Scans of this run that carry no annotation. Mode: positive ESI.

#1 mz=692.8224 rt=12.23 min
158.9650 = 149
200.9524 = 371
201.9552 = 138
216.9244 = 401
226.9536 = 1000
227.9533 = 168
265.9510 = 152
336.9291 = 149
352.9048 = 287
362.9295 = 198
420.8770 = 211
431.3791 = 141
472.9034 = 255
627.3362 = 163

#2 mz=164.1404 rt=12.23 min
104.0509 = 51
106.0633 = 78
107.0709 = 80
107.0884 = 49
117.0546 = 47
118.0621 = 62
120.0794 = 109
121.0881 = 117
134.0964 = 627
135.1036 = 1000
136.1068 = 148
148.1124 = 211
149.1199 = 265
150.1238 = 81

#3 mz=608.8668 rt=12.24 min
107.9707 = 111
135.0036 = 160
158.9648 = 136
176.0679 = 109
200.9542 = 1000
200.9919 = 100
216.9197 = 117
226.9513 = 252
268.9534 = 115
269.9416 = 105
270.9807 = 198
279.1546 = 107
295.2407 = 117
447.9119 = 104

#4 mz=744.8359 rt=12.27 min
106.9536 = 254
226.9522 = 503
270.9767 = 303
294.9673 = 225
336.9247 = 375
350.9360 = 207
404.9108 = 1000
430.9157 = 289
472.8968 = 482
540.8830 = 246
541.8976 = 336
608.8837 = 250
678.8986 = 250
742.6528 = 221

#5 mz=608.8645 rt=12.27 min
132.9769 = 127
150.0919 = 118
200.9535 = 1000
208.9496 = 127
242.9198 = 153
266.9637 = 234
268.9381 = 201
336.9240 = 664
337.9235 = 131
362.9398 = 133
404.9156 = 162
406.9457 = 138
469.9301 = 142
540.8907 = 131

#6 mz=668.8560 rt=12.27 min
158.9653 = 624
200.9488 = 199
226.9520 = 1000
265.9641 = 158
271.1136 = 171
294.9521 = 158
326.9088 = 199
336.9213 = 273
352.8903 = 199
362.9267 = 376
394.8703 = 208
394.8980 = 171
430.9172 = 273
464.8524 = 165

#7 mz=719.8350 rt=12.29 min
107.9607 = 191
158.9686 = 395
200.9604 = 194
226.9512 = 1000
227.9505 = 342
249.1670 = 250
270.9736 = 174
332.1266 = 194
336.9275 = 181
348.3100 = 174
352.9009 = 211
362.9340 = 266
420.8892 = 184
448.9925 = 230

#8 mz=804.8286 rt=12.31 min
129.9903 = 185
226.9533 = 1000
311.9300 = 164
326.8852 = 176
362.9252 = 306
389.2529 = 185
396.9035 = 194
404.8969 = 191
430.9155 = 567
566.8920 = 188
600.8672 = 176
702.8547 = 182
709.8090 = 176
736.8267 = 194

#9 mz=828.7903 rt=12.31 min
150.1414 = 170
158.9721 = 173
216.9236 = 167
218.9285 = 173
226.9540 = 1000
284.9181 = 249
287.9697 = 215
352.9038 = 303
362.9281 = 327
364.9360 = 167
378.9174 = 191
430.9102 = 230
488.8731 = 270
594.2121 = 170

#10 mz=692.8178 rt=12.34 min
200.9511 = 142
208.9390 = 157
216.9244 = 570
226.9531 = 1000
262.1331 = 145
275.0547 = 157
336.9261 = 135
337.9286 = 137
352.8953 = 190
404.9488 = 150
430.9206 = 150
472.9069 = 175
621.4315 = 127
690.6257 = 145

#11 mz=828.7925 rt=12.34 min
123.0470 = 141
158.9664 = 292
226.9518 = 1000
237.1521 = 159
286.9135 = 215
294.9467 = 151
336.9333 = 156
352.9031 = 419
362.9205 = 430
417.2393 = 151
420.8784 = 281
430.9111 = 342
752.0464 = 146
796.7964 = 143

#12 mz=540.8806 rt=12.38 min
107.9689 = 163
130.9953 = 135
132.9891 = 140
134.8291 = 155
135.0020 = 210
158.9634 = 137
197.9812 = 163
200.9543 = 1000
203.0013 = 189
226.9553 = 259
235.1339 = 140
255.0672 = 140
265.1126 = 135
516.3468 = 140

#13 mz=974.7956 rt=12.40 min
226.9530 = 1000
362.9265 = 748
430.9158 = 953
432.9244 = 164
474.9369 = 158
498.9024 = 763
522.6187 = 161
529.1952 = 170
566.8855 = 366
567.8992 = 273
634.8845 = 290
702.8510 = 417
950.7938 = 199
974.7901 = 158

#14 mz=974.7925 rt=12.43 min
160.9714 = 169
226.9528 = 1000
362.9282 = 664
430.9191 = 972
431.9347 = 169
498.9034 = 562
499.9104 = 316
511.6614 = 158
566.8871 = 593
634.8839 = 500
702.8699 = 232
770.8651 = 240
779.4689 = 167
838.8492 = 232

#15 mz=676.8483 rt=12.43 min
158.9637 = 383
166.0610 = 200
200.9514 = 427
226.9518 = 508
265.9611 = 325
268.9566 = 200
336.9275 = 803
338.9209 = 183
404.9143 = 1000
406.9186 = 169
472.9077 = 322
526.9490 = 210
540.8964 = 319
653.7593 = 180

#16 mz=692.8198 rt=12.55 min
158.9640 = 432
216.9219 = 323
217.9431 = 208
226.9525 = 1000
282.9830 = 224
284.9154 = 231
337.0998 = 211
352.8991 = 252
362.9175 = 326
420.8836 = 762
421.9070 = 337
422.8868 = 391
489.8893 = 204
498.9083 = 326

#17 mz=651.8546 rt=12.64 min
107.9648 = 150
158.9682 = 150
216.9215 = 194
226.9557 = 1000
242.9246 = 272
243.9459 = 266
292.9890 = 213
309.1868 = 253
310.9306 = 181
312.0384 = 209
313.0340 = 184
352.8932 = 153
378.9282 = 297
448.3136 = 166

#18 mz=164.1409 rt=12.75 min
95.0718 = 45
103.0529 = 47
106.0665 = 63
117.0616 = 47
120.0805 = 272
121.0834 = 91
123.1021 = 48
134.0980 = 998
134.1596 = 44
135.1045 = 1000
136.1079 = 211
148.1129 = 150
149.1213 = 258
150.1213 = 84

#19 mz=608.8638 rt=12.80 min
129.9880 = 99
135.0024 = 121
158.9626 = 168
200.9539 = 1000
226.9530 = 215
252.1669 = 91
274.0226 = 80
335.0530 = 93
335.1404 = 91
336.9320 = 105
349.1689 = 85
349.2061 = 97
375.9416 = 82
502.8865 = 93

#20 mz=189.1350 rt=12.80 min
106.0647 = 131
117.0724 = 154
119.0749 = 128
122.0907 = 139
134.0979 = 672
135.1053 = 390
148.1169 = 219
149.1206 = 1000
150.1243 = 139
159.0937 = 149
160.1170 = 118
172.1195 = 126
174.1255 = 204
175.1194 = 136

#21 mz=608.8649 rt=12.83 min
135.0098 = 123
158.9673 = 208
200.9542 = 1000
202.9563 = 116
226.9577 = 430
242.9258 = 126
268.9419 = 336
270.9807 = 145
336.9278 = 261
362.9397 = 123
373.1949 = 126
430.9280 = 169
605.4580 = 130
606.8691 = 155

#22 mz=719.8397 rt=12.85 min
132.9845 = 132
158.9612 = 308
200.9677 = 126
226.9530 = 1000
242.9271 = 162
243.9392 = 372
294.9442 = 182
310.9347 = 209
349.2101 = 144
378.9196 = 213
404.9109 = 160
420.9105 = 136
502.9049 = 115
582.8907 = 148

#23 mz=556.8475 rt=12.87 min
158.9643 = 463
200.9503 = 243
216.9229 = 398
216.9774 = 181
219.1050 = 155
226.9532 = 1000
227.9625 = 164
242.9486 = 155
260.9549 = 161
276.9390 = 153
434.8938 = 158
443.2381 = 150
476.8953 = 175
554.3470 = 150

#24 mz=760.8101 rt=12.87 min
216.9263 = 321
226.9537 = 1000
227.9535 = 234
294.9376 = 260
336.9484 = 237
352.8985 = 289
354.8926 = 199
393.2967 = 221
420.8892 = 234
422.8923 = 250
510.9244 = 279
540.8951 = 269
608.8984 = 237
650.7466 = 208

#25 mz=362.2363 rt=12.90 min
90.9753 = 327
158.9663 = 1000
159.9734 = 258
179.1453 = 178
182.0900 = 226
204.0060 = 185
226.9547 = 199
230.0625 = 383
232.0544 = 338
240.0623 = 331
242.0543 = 296
272.3021 = 226
307.2131 = 167
325.3611 = 195

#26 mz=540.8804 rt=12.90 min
107.9670 = 161
134.9995 = 126
200.9541 = 1000
202.9897 = 108
226.9535 = 292
270.9832 = 147
336.9388 = 161
366.2598 = 103
449.3386 = 150
495.3235 = 121
502.4936 = 168
507.3142 = 116
510.8391 = 147
537.2424 = 132

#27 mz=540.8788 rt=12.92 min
129.9880 = 234
132.9925 = 140
135.0032 = 132
150.1259 = 128
185.1174 = 130
200.9529 = 1000
226.9540 = 118
230.9247 = 121
268.9483 = 118
371.2567 = 175
441.2523 = 137
475.3558 = 123
521.5980 = 149
523.3812 = 151

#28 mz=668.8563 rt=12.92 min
135.0479 = 208
218.9214 = 305
226.9511 = 1000
243.9442 = 152
295.9453 = 152
326.9085 = 155
362.9252 = 286
394.8936 = 177
404.9284 = 198
420.8914 = 152
430.9120 = 500
430.9556 = 171
498.9058 = 369
553.3140 = 168

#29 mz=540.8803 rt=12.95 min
135.0030 = 402
140.1457 = 122
158.9654 = 307
200.9510 = 1000
201.9554 = 153
226.9467 = 183
226.9694 = 131
243.9403 = 169
274.2112 = 185
277.1720 = 120
339.1643 = 122
344.2263 = 124
420.8369 = 115
539.3527 = 111

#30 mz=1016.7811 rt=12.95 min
158.9631 = 200
226.9512 = 1000
227.9517 = 184
364.9326 = 187
420.8859 = 174
430.9143 = 243
472.8881 = 344
498.8987 = 279
520.3652 = 180
540.8872 = 295
608.8693 = 501
676.8605 = 449
746.1407 = 180
809.8472 = 171

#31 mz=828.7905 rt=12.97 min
108.0703 = 126
226.9520 = 1000
336.9197 = 188
352.8997 = 220
353.9185 = 146
354.8866 = 140
362.9231 = 182
404.9160 = 128
420.8870 = 240
422.8792 = 222
430.9174 = 319
431.9044 = 134
488.8736 = 172
488.9103 = 154

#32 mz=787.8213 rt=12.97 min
158.9680 = 237
200.9530 = 145
226.9537 = 1000
253.0966 = 150
311.9247 = 180
347.2188 = 147
362.9281 = 354
430.9040 = 190
446.8951 = 219
465.2243 = 204
517.0694 = 172
582.2889 = 170
727.5201 = 165
731.5046 = 190

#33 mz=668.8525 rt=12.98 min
158.9630 = 232
200.9588 = 288
226.9516 = 1000
242.9237 = 183
243.9440 = 238
270.9774 = 257
294.9409 = 310
336.9323 = 183
362.9260 = 344
430.9187 = 545
498.8979 = 272
532.8826 = 201
566.8871 = 257
567.9094 = 238

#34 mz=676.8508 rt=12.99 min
174.9433 = 211
200.9535 = 829
226.9537 = 432
270.9777 = 175
336.9312 = 1000
362.9310 = 294
401.9421 = 234
404.9177 = 709
430.9191 = 182
442.8749 = 231
472.9048 = 492
474.9416 = 271
476.9270 = 224
585.9608 = 195

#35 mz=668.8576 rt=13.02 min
200.9607 = 201
216.9216 = 263
226.9536 = 1000
228.9611 = 164
328.9008 = 155
362.9254 = 757
395.9479 = 192
396.8791 = 155
413.2806 = 161
430.9220 = 331
462.1089 = 169
566.8892 = 172
567.8952 = 147
638.8505 = 158

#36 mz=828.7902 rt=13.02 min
216.9263 = 226
226.9509 = 1000
294.9401 = 287
296.9471 = 151
352.8977 = 487
407.1459 = 151
420.8847 = 516
422.8850 = 323
430.9182 = 251
472.8955 = 249
488.8680 = 192
523.8752 = 159
556.8705 = 210
762.8135 = 172

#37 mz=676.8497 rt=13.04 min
158.9643 = 390
200.9523 = 1000
216.9180 = 148
226.9494 = 562
242.9292 = 290
265.9662 = 177
270.9727 = 211
336.9259 = 480
337.9373 = 148
362.9343 = 190
379.9235 = 158
474.9139 = 164
498.9113 = 148
651.8566 = 153

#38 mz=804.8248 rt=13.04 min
158.9621 = 251
226.9520 = 1000
227.9557 = 140
265.9803 = 145
268.9617 = 157
294.9381 = 174
311.9356 = 189
430.9173 = 413
464.9139 = 133
498.9129 = 258
532.8994 = 199
623.1216 = 147
702.8500 = 170
755.8191 = 135

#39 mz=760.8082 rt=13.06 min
200.9509 = 474
216.9194 = 672
226.9503 = 1000
268.9483 = 324
294.9380 = 317
336.9255 = 583
352.8968 = 304
353.9089 = 229
354.9210 = 242
362.9238 = 498
420.8875 = 631
422.8769 = 369
430.9135 = 519
503.8883 = 215

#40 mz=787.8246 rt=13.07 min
158.9612 = 366
226.9527 = 1000
242.9217 = 283
243.9374 = 409
310.9219 = 277
311.9231 = 329
336.9260 = 274
362.9272 = 606
378.9095 = 662
379.9209 = 252
430.9086 = 388
446.8923 = 329
447.9832 = 231
448.9441 = 231

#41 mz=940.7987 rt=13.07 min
158.9655 = 462
226.9533 = 1000
294.9423 = 172
362.9302 = 198
388.8463 = 175
430.9115 = 217
498.9070 = 280
566.8884 = 248
598.8557 = 210
702.8643 = 252
735.8124 = 207
745.9421 = 178
758.8632 = 210
802.8113 = 172

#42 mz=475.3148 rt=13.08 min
106.9515 = 169
135.0011 = 513
158.9624 = 390
162.9491 = 154
174.9579 = 282
200.9508 = 1000
226.2131 = 226
244.9743 = 200
310.9519 = 277
335.2261 = 339
430.3387 = 200
473.2019 = 200
473.3186 = 190
473.3506 = 272

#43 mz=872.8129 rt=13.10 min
226.9519 = 1000
265.9639 = 88
294.9384 = 146
362.9262 = 272
430.9105 = 501
431.9182 = 188
432.9104 = 90
566.8779 = 248
598.8533 = 121
660.8244 = 93
702.8624 = 184
708.8086 = 87
744.8611 = 88
802.8257 = 90

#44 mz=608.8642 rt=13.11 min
158.9853 = 85
200.9781 = 1000
201.9820 = 102
226.9798 = 193
243.9672 = 62
249.1863 = 40
268.9765 = 104
271.0147 = 79
336.9710 = 178
368.2762 = 41
378.9677 = 69
446.9580 = 57
465.8608 = 42
605.3790 = 48

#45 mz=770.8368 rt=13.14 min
158.9842 = 143
184.0981 = 70
226.9802 = 1000
227.9874 = 39
228.9877 = 49
294.9792 = 162
362.9720 = 604
363.9744 = 69
430.9666 = 374
431.9768 = 50
498.9625 = 81
566.9630 = 59
634.9479 = 43
702.9423 = 48

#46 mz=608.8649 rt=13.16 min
158.9858 = 67
200.9776 = 1000
201.9759 = 60
226.9790 = 300
227.9850 = 40
242.9531 = 74
273.2118 = 38
294.9757 = 35
312.9620 = 37
336.9677 = 121
356.8795 = 37
362.9768 = 43
378.9634 = 68
547.3073 = 40

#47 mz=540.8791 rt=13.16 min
106.9638 = 49
158.9832 = 269
159.9897 = 44
200.9776 = 1000
226.9791 = 263
237.1491 = 68
242.9741 = 90
259.9642 = 52
275.8598 = 45
336.9715 = 106
340.9503 = 62
378.9615 = 55
460.8808 = 50
476.3895 = 50

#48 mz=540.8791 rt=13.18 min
158.9834 = 110
172.0585 = 74
177.0730 = 62
200.9773 = 1000
201.9782 = 57
226.9815 = 274
242.9573 = 91
246.9861 = 57
262.9524 = 95
266.9454 = 58
301.1742 = 58
336.9924 = 58
446.8630 = 59
537.6926 = 72

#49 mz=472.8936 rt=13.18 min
107.9777 = 112
158.9820 = 214
159.0055 = 102
195.1285 = 116
200.9763 = 1000
201.8947 = 100
247.1332 = 144
262.9084 = 128
285.9698 = 120
287.9590 = 98
291.8560 = 104
304.9507 = 108
417.2999 = 96
471.3759 = 112

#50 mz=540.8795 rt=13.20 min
135.0529 = 84
158.9632 = 142
174.9557 = 83
200.9536 = 1000
226.1389 = 98
226.9513 = 120
267.9155 = 81
271.9241 = 86
279.1453 = 89
292.8994 = 131
311.1794 = 129
353.9181 = 84
392.8962 = 103
419.8440 = 103

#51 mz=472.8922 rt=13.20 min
158.9635 = 178
174.9504 = 155
200.9518 = 1000
237.9029 = 168
242.9434 = 172
273.9264 = 208
293.8956 = 195
296.1585 = 158
332.9099 = 155
340.9244 = 172
352.8892 = 182
360.8859 = 188
374.8788 = 221
386.8447 = 198

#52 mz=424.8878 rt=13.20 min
123.0378 = 193
133.9842 = 152
158.9643 = 158
168.9407 = 211
188.9163 = 171
220.9347 = 1000
224.9315 = 149
226.9532 = 214
230.9315 = 217
240.9239 = 189
250.9385 = 177
288.8814 = 214
288.9220 = 255
289.9242 = 161

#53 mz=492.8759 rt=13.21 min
158.9666 = 177
200.9541 = 147
201.1786 = 106
209.1198 = 114
220.9350 = 1000
221.9374 = 106
226.9507 = 184
231.9276 = 114
288.9238 = 571
308.8817 = 120
336.8760 = 114
356.9121 = 131
419.1470 = 114
462.8788 = 127

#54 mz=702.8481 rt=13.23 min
111.1141 = 104
140.1419 = 94
158.9652 = 326
226.9538 = 1000
288.9214 = 213
362.9275 = 182
364.9084 = 125
388.8947 = 123
434.8743 = 127
454.8898 = 94
539.8510 = 102
550.8843 = 100
618.8580 = 100
675.4149 = 104

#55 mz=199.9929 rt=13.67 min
101.9499 = 261
117.9340 = 335
120.9535 = 226
122.9503 = 510
134.9418 = 464
138.9557 = 562
140.9606 = 819
141.9569 = 350
150.9540 = 287
156.9607 = 353
158.9714 = 902
168.9662 = 235
176.9792 = 1000
194.9946 = 310

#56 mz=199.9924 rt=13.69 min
101.9514 = 459
114.9607 = 168
117.9351 = 162
122.9479 = 322
138.9592 = 333
140.9618 = 454
150.9527 = 162
151.9878 = 190
156.9632 = 347
158.9709 = 238
164.9679 = 193
168.9696 = 171
174.9771 = 289
176.9822 = 1000

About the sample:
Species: Acropora yongei
Instrument: maXis
Material: coral tissue extract
Extract: 70% methanol
Method: C18 UPLC, positive ESI, maXis Q-TOF
Study: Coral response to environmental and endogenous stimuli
